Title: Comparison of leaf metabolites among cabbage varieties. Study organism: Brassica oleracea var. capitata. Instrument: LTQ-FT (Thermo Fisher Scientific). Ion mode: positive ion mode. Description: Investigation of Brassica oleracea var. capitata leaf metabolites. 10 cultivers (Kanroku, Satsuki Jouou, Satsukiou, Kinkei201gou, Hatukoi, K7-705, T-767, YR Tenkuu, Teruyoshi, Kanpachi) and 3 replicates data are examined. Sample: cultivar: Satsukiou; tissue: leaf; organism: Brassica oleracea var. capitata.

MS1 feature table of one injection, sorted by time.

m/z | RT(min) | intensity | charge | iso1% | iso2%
324.207 | 28.84 | 7.9e3 | - | - | -
641.270 | 28.88 | 1.7e4 | - | - | -
493.116 | 28.88 | 1.5e4 | - | - | -
380.039 | 28.88 | 1.4e4 | - | - | -
269.811 | 28.88 | 1.2e4 | - | - | -
640.286 | 28.88 | 1.1e4 | - | - | -
726.325 | 28.88 | 9.2e3 | - | - | -
378.039 | 28.91 | 4.9e4 | - | - | -
381.035 | 28.91 | 2.9e4 | - | - | -
142.097 | 28.91 | 1.1e4 | - | - | -
608.267 | 28.91 | 9.3e3 | - | - | -
711.495 | 28.94 | 6.2e3 | - | - | -
382.029 | 28.99 | 2.3e4 | - | - | -
249.206 | 29.02 | 1.9e4 | - | - | -
198.185 | 29.02 | 1.2e4 | - | - | -
381.035 | 29.06 | 3.3e4 | - | - | -
380.028 | 29.09 | 3.3e4 | - | - | -
610.305 | 29.09 | 9.9e3 | - | - | -
811.878 | 29.09 | 9.5e3 | - | - | -
612.289 | 29.12 | 1.4e4 | - | - | -
241.074 | 29.12 | 1.3e4 | - | - | -
811.457 | 29.15 | 7.8e3 | - | - | -
540.927 | 29.23 | 7.5e3 | - | - | -
1133.739 | 29.26 | 1.2e4 | - | - | -
315.092 | 29.26 | 7.9e3 | - | - | -
378.016 | 29.26 | 6.3e3 | - | - | -
818.370 | 29.26 | 6.3e3 | - | - | -
249.206 | 29.30 | 1.9e4 | - | - | -
539.627 | 29.33 | 1.2e4 | - | - | -
1101.762 | 29.33 | 5.7e3 | - | - | -
381.035 | 29.36 | 3.5e4 | - | - | -
224.185 | 29.36 | 1.7e4 | - | - | -
1121.730 | 29.36 | 1.6e4 | - | - | -
1119.767 | 29.36 | 7.1e3 | - | - | -
1495.799 | 29.39 | 1.6e4 | - | - | -
611.276 | 29.39 | 7.8e3 | - | - | -
380.037 | 29.47 | 1.6e4 | - | - | -
391.284 | 29.47 | 8.0e3 | - | - | -
308.000 | 29.50 | 1.5e4 | - | - | -
540.604 | 29.50 | 1.3e4 | - | - | -
812.419 | 29.50 | 1.1e4 | - | - | -
241.074 | 29.50 | 1.0e4 | - | - | -
1123.719 | 29.57 | 1.1e4 | - | - | -
324.207 | 29.57 | 8.3e3 | - | - | -
266.232 | 29.63 | 4.2e4 | - | - | -
249.206 | 29.63 | 1.8e4 | - | - | -
843.453 | 29.63 | 1.1e4 | - | - | -
818.368 | 29.63 | 6.8e3 | - | - | -
610.273 | 29.67 | 2.2e4 | - | - | -
235.184 | 29.67 | 2.0e4 | - | - | -
143.118 | 29.67 | 6.7e3 | - | - | -
382.029 | 29.71 | 2.6e4 | - | - | -
315.093 | 29.71 | 1.1e4 | - | - | -
266.232 | 29.75 | 4.9e4 | - | - | -
541.281 | 29.75 | 2.9e4 | - | - | -
493.117 | 29.75 | 1.5e4 | - | - | -
640.285 | 29.75 | 9.1e3 | - | - | -
726.506 | 29.75 | 7.3e3 | - | - | -
551.853 | 29.81 | 1.9e4 | - | - | -
811.439 | 29.81 | 5.5e3 | - | - | -
468.237 | 29.84 | 3.8e4 | - | - | -
1126.685 | 29.84 | 1.0e4 | - | - | -
224.185 | 29.91 | 1.7e4 | - | - | -
382.029 | 29.95 | 2.2e4 | - | - | -
1118.764 | 29.99 | 1.1e4 | - | - | -
609.234 | 29.99 | 8.8e3 | - | - | -
810.955 | 29.99 | 8.4e3 | - | - | -
309.997 | 30.02 | 1.6e4 | - | - | -
198.185 | 30.02 | 1.3e4 | - | - | -
199.029 | 30.02 | 9.7e3 | - | - | -
579.270 | 30.02 | 6.3e3 | - | - | -
249.206 | 30.05 | 2.0e4 | - | - | -
241.074 | 30.05 | 1.3e4 | - | - | -
811.900 | 30.05 | 1.1e4 | - | - | -
198.185 | 30.05 | 1.0e4 | - | - | -
640.286 | 30.05 | 1.0e4 | - | - | -
380.022 | 30.12 | 2.3e4 | - | - | -
223.469 | 30.12 | 1.0e4 | - | - | -
1119.766 | 30.12 | 6.3e3 | - | - | -
315.093 | 30.15 | 8.4e3 | - | - | -
142.097 | 30.20 | 1.1e4 | - | - | -
834.407 | 30.20 | 9.6e3 | - | - | -
223.470 | 30.23 | 1.2e4 | - | - | -
309.997 | 30.23 | 1.0e4 | - | - | -
818.395 | 30.23 | 7.1e3 | - | - | -
308.000 | 30.29 | 1.7e4 | - | - | -
811.877 | 30.29 | 7.7e3 | - | - | -
1123.759 | 30.29 | 6.8e3 | - | - | -
1146.752 | 30.33 | 1.1e4 | - | - | -
843.453 | 30.33 | 9.6e3 | - | - | -
626.279 | 30.33 | 9.3e3 | - | - | -
693.449 | 30.36 | 7.8e3 | - | - | -
541.281 | 30.39 | 2.4e4 | - | - | -
309.997 | 30.39 | 1.4e4 | - | - | -
707.463 | 30.39 | 1.1e4 | - | - | -
142.097 | 30.47 | 9.7e3 | - | - | -
241.074 | 30.50 | 1.4e4 | - | - | -
378.018 | 30.50 | 7.7e3 | - | - | -
727.329 | 30.53 | 5.6e3 | - | - | -
308.000 | 30.57 | 1.9e4 | - | - | -
